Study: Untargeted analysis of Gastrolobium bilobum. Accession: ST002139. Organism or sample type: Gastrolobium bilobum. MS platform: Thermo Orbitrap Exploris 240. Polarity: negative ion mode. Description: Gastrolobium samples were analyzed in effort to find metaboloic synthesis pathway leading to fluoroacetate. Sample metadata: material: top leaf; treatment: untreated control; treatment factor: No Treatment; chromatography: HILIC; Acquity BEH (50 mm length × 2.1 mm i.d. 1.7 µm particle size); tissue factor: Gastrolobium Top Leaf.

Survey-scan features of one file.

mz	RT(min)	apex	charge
112.986	0.04	2.9e6	-
91.004	0.04	4.3e7	-
61.988	0.05	3.0e6	-
92.007	0.05	1.0e6	-
100.934	0.06	9.9e5	-
61.988	0.07	2.8e6	-
100.934	0.08	9.9e5	-
112.986	0.09	2.7e6	-
61.988	0.10	2.9e6	-
112.986	0.10	2.7e6	-
92.007	0.10	1.0e6	-
92.007	0.13	1.0e6	-
112.986	0.14	2.8e6	-
112.986	0.15	4.0e6	-
98.949	0.15	3.1e6	-
100.946	0.15	1.0e6	-
173.926	0.15	8.9e5	-
587.382	0.16	1.8e6	1
527.447	0.16	1.6e6	1
61.988	0.16	4.1e6	-
507.122	0.16	8.1e5	1
112.986	0.16	5.4e6	-
316.018	0.16	4.4e6	1
233.155	0.16	1.8e6	1
92.007	0.17	8.2e5	-
365.216	0.17	6.9e6	1
567.391	0.17	2.7e6	1
100.934	0.17	2.1e6	-
381.211	0.17	2.1e6	1
242.176	0.17	1.0e6	1
239.129	0.17	8.2e5	1
547.016	0.17	3.3e6	1
545.018	0.17	1.8e6	1
383.226	0.17	1.2e6	1
61.988	0.18	1.9e7	1
414.323	0.18	1.3e6	-
397.307	0.18	7.7e5	1
443.313	0.18	7.6e5	1
259.955	0.18	6.1e6	1
388.299	0.18	1.1e6	1
460.303	0.18	9.0e5	1
415.317	0.18	1.0e6	1
431.313	0.18	7.4e5	1
91.004	0.19	3.9e7	-
429.297	0.19	7.1e5	1
367.231	0.19	2.2e6	1
309.207	0.19	1.9e6	1
431.184	0.19	1.7e6	1
448.174	0.19	1.7e6	1
311.223	0.19	1.5e6	1
193.087	0.19	1.1e6	1
421.156	0.19	7.6e5	1
253.145	0.19	3.0e6	1
476.298	0.19	8.1e5	1
173.093	0.20	1.7e6	1
339.265	0.20	9.5e6	1
402.261	0.20	6.3e6	1
112.986	0.20	3.6e6	-
375.242	0.20	1.2e6	1
91.004	0.20	4.0e7	1
315.254	0.21	1.5e6	1
483.103	0.21	7.2e5	1
293.178	0.21	1.0e6	1
459.280	0.21	3.0e6	1
153.019	0.21	1.6e6	1
263.016	0.21	4.0e6	1
277.145	0.21	1.6e6	1
314.013	0.21	1.3e6	1
265.148	0.22	2.5e6	1
92.007	0.22	1.0e6	-
315.051	0.22	1.0e6	1
197.082	0.23	8.1e5	-
185.082	0.23	9.4e5	1
341.197	0.23	7.2e5	1
317.067	0.23	7.1e5	1
243.160	0.23	4.2e6	1
112.986	0.24	3.5e6	-
229.145	0.24	1.4e6	1
219.015	0.24	5.0e7	1
236.005	0.24	1.9e7	1
208.986	0.24	9.2e6	1
287.002	0.24	6.7e6	1
242.176	0.24	3.9e6	1
129.019	0.24	2.9e6	1
61.988	0.24	2.8e6	-
347.026	0.24	1.6e6	1
336.999	0.24	1.2e6	1
91.004	0.24	4.4e7	-
347.135	0.25	6.0e6	1
339.200	0.25	1.8e6	1
300.922	0.25	1.6e6	1
215.129	0.25	1.0e6	1
126.905	0.25	8.9e5	-
228.161	0.25	9.7e5	1
173.118	0.25	3.1e7	1
325.184	0.25	3.9e6	1
412.156	0.25	1.4e6	1
171.066	0.25	1.3e6	1
347.244	0.25	1.2e6	1
197.808	0.25	1.2e6	-
256.041	0.25	9.5e5	1
195.811	0.25	9.1e5	-
311.169	0.26	3.8e6	1
343.213	0.26	1.9e6	1
201.113	0.26	8.8e5	1
112.986	0.26	4.4e6	-
61.988	0.26	2.4e6	-
297.153	0.26	1.3e6	1
189.077	0.26	1.1e6	1
269.140	0.26	1.5e6	1
225.150	0.26	7.8e5	-
163.040	0.26	7.5e5	-
157.051	0.26	2.5e7	1
245.097	0.26	5.5e6	1
113.061	0.26	1.5e6	-
225.113	0.26	1.2e6	1
301.091	0.26	1.0e6	-
308.092	0.26	1.0e6	1
187.098	0.27	5.4e7	1
358.078	0.27	3.5e6	-
375.203	0.27	7.0e5	-
200.020	0.27	2.4e6	1
388.125	0.27	1.9e6	1
235.997	0.27	1.5e6	1
421.187	0.27	1.3e6	1
173.082	0.27	9.4e6	1
255.129	0.27	7.8e6	1
263.016	0.27	7.2e6	1
318.124	0.27	2.5e6	-
314.013	0.27	1.9e6	1
249.153	0.27	1.6e6	1
374.109	0.27	1.2e6	-
394.173	0.27	7.1e5	1
382.129	0.27	7.5e6	1
365.139	0.27	1.3e6	-
355.110	0.27	7.6e5	-
193.090	0.28	6.7e6	1
340.118	0.28	1.1e7	1
268.031	0.28	5.3e6	1
112.986	0.28	3.0e6	-
277.123	0.28	2.8e6	1
319.028	0.28	1.9e6	1
236.005	0.28	1.5e6	-
241.012	0.28	1.1e6	-
313.100	0.28	1.1e6	-
92.007	0.28	1.0e6	-
471.221	0.28	8.7e5	1
241.899	0.28	3.1e6	-
391.116	0.28	1.1e6	1
179.035	0.28	8.6e5	1
91.004	0.28	4.4e7	1
214.880	0.28	5.4e6	1
61.988	0.28	3.1e6	-
187.861	0.29	4.9e6	1
326.073	0.29	1.2e6	1
82.954	0.29	1.1e6	-
160.842	0.29	7.7e5	-
162.839	0.29	7.2e5	-
115.004	0.30	1.7e6	1
91.004	0.32	4.0e7	-
144.923	0.32	1.6e6	-
100.934	0.32	1.3e6	-
112.986	0.33	3.8e6	-
289.072	0.34	2.3e6	1
61.988	0.34	3.8e6	-
159.066	0.34	2.5e6	1
231.932	0.34	5.5e6	-
173.082	0.34	7.2e5	-
352.067	0.34	1.3e6	1
335.077	0.34	8.5e5	1
91.004	0.35	4.1e7	-
157.051	0.36	1.9e6	1
447.093	0.36	8.6e5	-
91.004	0.36	4.1e7	-
182.989	0.36	8.5e5	1
145.051	0.38	1.8e6	1
112.986	0.38	3.0e6	-
92.007	0.38	1.0e6	-
115.004	0.38	7.9e5	-
346.078	0.39	1.6e6	1
329.088	0.39	1.2e6	1
434.203	0.39	8.2e5	1
61.988	0.39	3.5e6	-
115.004	0.39	9.3e5	1
187.861	0.40	2.1e6	-
189.858	0.40	1.4e6	1
92.007	0.40	9.9e5	-
214.880	0.40	6.4e6	1
91.004	0.41	4.3e7	-
61.988	0.41	1.3e7	-
61.988	0.42	4.2e7	-
287.089	0.42	1.6e6	1
304.079	0.42	1.7e7	1
195.906	0.42	2.6e6	-
247.892	0.42	1.4e6	-
92.007	0.42	1.1e6	-
61.988	0.42	7.8e7	-
241.899	0.42	6.2e7	1
240.902	0.42	9.4e6	-
239.904	0.42	3.9e6	-
